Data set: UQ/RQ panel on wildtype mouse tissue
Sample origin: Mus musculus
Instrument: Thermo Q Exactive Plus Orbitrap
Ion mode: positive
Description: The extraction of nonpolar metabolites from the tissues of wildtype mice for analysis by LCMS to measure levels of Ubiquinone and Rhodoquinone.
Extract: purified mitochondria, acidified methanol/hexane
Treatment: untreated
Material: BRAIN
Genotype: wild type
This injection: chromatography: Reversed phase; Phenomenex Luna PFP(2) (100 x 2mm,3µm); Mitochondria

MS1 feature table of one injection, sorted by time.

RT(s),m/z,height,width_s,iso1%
330,697.561,2.3e4,4,-
330,885.711,2.2e4,10,-
331,722.605,7.8e4,4,-
331,737.547,5.5e4,19,39
331,702.617,2.5e4,2,-
331,831.674,2.4e4,7,-
331,745.676,2.4e4,5,-
331,821.609,2.3e4,13,-
331,856.742,2.8e4,8,-
332,876.795,7.0e4,4,64
332,841.699,3.6e4,6,-
332,899.766,3.5e4,9,-
332,955.787,3.4e4,6,-
332,858.765,3.3e4,3,-
332,694.671,3.2e4,8,36
332,790.585,2.8e4,23,-
332,811.560,2.3e4,13,-
333,957.766,7.6e4,9,-
333,908.805,6.8e4,7,-
333,954.799,6.0e4,6,-
333,913.753,5.4e4,8,88
333,934.822,5.2e4,5,-
333,824.587,2.7e4,3,-
333,689.520,2.5e4,39,-
333,658.510,3.6e4,253,-
333,902.718,3.4e4,9,64
334,989.699,1.0e5,4,74
334,931.731,7.2e4,8,-
334,882.792,4.2e4,5,-
334,929.753,3.8e4,8,-
334,939.771,3.7e4,11,-
334,758.570,3.1e4,38,-
334,935.842,3.0e4,4,79
334,933.693,3.0e4,4,-
334,836.745,2.3e4,6,-
334,978.713,1.1e5,4,-
334,634.455,7.8e4,292,-
334,817.460,7.1e4,86,39
334,993.695,4.9e4,9,-
334,949.694,4.0e4,4,-
334,655.496,3.4e4,14,-
334,656.513,2.8e4,12,-
335,944.750,9.8e4,4,68
335,787.602,5.3e4,58,-
335,791.548,3.3e4,53,-
335,912.748,3.0e4,6,-
335,731.423,2.7e4,28,-
335,907.657,2.6e4,10,-
335,950.684,2.3e4,5,-
335,874.766,2.3e4,22,-
336,892.739,4.7e4,4,-
336,810.712,2.3e4,10,-
336,919.744,5.8e4,5,-
336,918.753,5.8e4,5,-
336,867.725,5.0e4,14,-
336,871.721,3.6e4,4,-
337,920.734,5.0e4,8,87
337,678.678,4.3e4,14,60
337,669.424,4.3e4,94,-
337,879.591,3.0e4,6,88
337,863.619,2.7e4,12,-
337,710.496,2.3e4,8,-
338,840.725,7.5e4,6,81
338,845.694,4.7e4,7,-
338,723.507,3.0e4,15,-
339,672.527,5.0e4,245,-
339,652.661,2.7e4,15,34
339,815.701,5.9e4,6,-
339,858.662,2.3e4,7,-
340,622.644,8.1e4,15,-
340,926.781,4.5e4,2,-
340,867.708,4.2e4,6,-
340,748.547,3.3e4,12,-
341,841.701,5.2e4,6,-
341,732.551,3.7e4,9,-
341,623.656,3.0e4,7,-
341,829.569,2.9e4,4,-
341,830.584,2.5e4,4,-
341,832.616,2.4e4,6,-
342,645.488,4.2e4,24,32
342,854.578,2.8e4,73,-
342,806.580,2.5e4,16,-
342,753.514,3.6e4,62,35
342,601.443,3.3e4,30,-
342,880.610,2.4e4,34,-
342,848.641,2.4e4,8,-
342,690.679,2.3e4,6,-
343,659.501,2.3e4,19,-
344,847.656,2.5e4,13,-
344,842.713,7.6e4,14,-
345,808.588,5.4e4,11,60
345,923.778,4.3e4,12,-
345,826.721,3.0e4,8,79
345,975.734,2.6e4,3,-
346,794.605,4.2e4,33,-
346,735.577,3.4e4,44,-
346,866.795,3.3e4,12,-
346,643.613,2.6e4,10,-
346,970.790,9.8e4,6,75
346,918.834,3.4e4,12,-
347,919.724,8.1e4,8,-
347,951.769,7.7e4,7,68
347,915.804,4.2e4,8,-
347,965.693,3.5e4,5,-
347,949.702,2.8e4,2,95
347,870.749,2.7e4,14,-
347,986.815,2.2e4,8,-
347,914.784,7.0e4,7,-
347,923.792,4.5e4,7,72
347,642.499,3.2e4,9,-
347,762.585,2.7e4,63,-
347,967.684,2.4e4,4,-
348,899.740,8.8e4,8,-
348,810.572,6.1e4,50,52
348,868.730,5.9e4,18,-
348,916.808,5.3e4,7,-
348,614.491,2.9e4,8,-
348,941.731,2.9e4,5,-
348,980.857,2.5e4,11,71
348,935.711,2.4e4,14,-
348,917.830,2.3e4,5,-
349,845.727,8.5e4,6,61
349,900.742,8.3e4,20,-
349,862.765,5.8e4,7,59
349,687.388,3.3e4,67,-
349,809.584,2.4e4,10,-
349,867.704,6.8e4,6,-
349,820.609,3.8e4,54,-
350,697.649,5.4e4,12,39
350,909.694,5.4e4,7,68
350,675.665,3.8e4,9,53
350,796.542,3.2e4,9,-
350,698.651,2.4e4,11,-
350,692.695,8.7e4,8,58
352,732.553,3.4e4,31,-
352,611.623,3.5e4,9,-
352,864.782,3.4e4,10,-
352,959.748,2.8e4,4,-
352,832.624,2.6e4,15,-
353,929.786,4.7e4,10,-
353,857.738,3.4e4,11,-
354,700.551,2.3e4,9,49
354,954.798,5.0e4,8,76
354,926.774,3.1e4,2,-
354,933.720,2.9e4,4,72
354,880.611,2.3e4,12,-
355,933.731,3.1e4,7,-
355,904.817,3.0e4,4,58
355,924.820,2.7e4,7,-
355,744.582,2.5e4,68,-
355,928.780,6.0e4,8,-
355,856.730,5.4e4,11,-
355,902.793,4.2e4,7,-
355,930.782,3.9e4,9,-
356,808.573,2.8e4,9,-
357,903.777,3.6e4,9,-
357,840.545,2.4e4,9,-
357,904.809,2.4e4,3,-
358,853.741,2.4e4,9,77
358,972.780,3.7e4,6,-
358,723.514,3.0e4,18,-
358,746.568,2.6e4,32,-
358,974.810,2.3e4,9,-
359,822.666,3.1e4,3,-
359,806.577,2.6e4,30,-
360,899.723,4.4e4,6,-
360,604.611,4.1e4,7,47
360,951.744,3.6e4,4,81
360,907.741,2.8e4,6,-
360,758.580,2.6e4,12,-
360,925.728,6.5e4,5,79
360,915.672,2.6e4,2,-
360,942.682,2.6e4,5,-
360,906.722,2.4e4,4,-
361,941.695,4.0e4,6,-
361,917.810,2.9e4,7,-
361,659.503,2.3e4,23,-
362,868.744,7.1e4,7,-
362,878.286,4.2e4,6,86
362,950.822,2.2e4,12,-
362,918.840,2.2e4,8,-
362,984.277,5.2e4,39,-
362,614.483,3.4e4,26,-
363,890.788,8.6e4,9,-
363,869.730,8.1e4,10,-
363,916.811,6.6e4,8,-
363,873.766,4.9e4,8,57
363,891.814,4.5e4,10,64
363,876.676,3.8e4,4,-
363,601.439,3.2e4,24,-
363,645.490,2.8e4,45,-
363,832.634,2.5e4,16,-
363,798.646,2.4e4,4,-
363,911.710,2.3e4,2,-
363,886.708,2.2e4,7,-
363,875.699,6.6e4,12,-
363,864.791,4.6e4,9,-
363,924.799,3.8e4,23,-
363,811.572,2.7e4,21,-
364,797.647,3.0e4,4,-
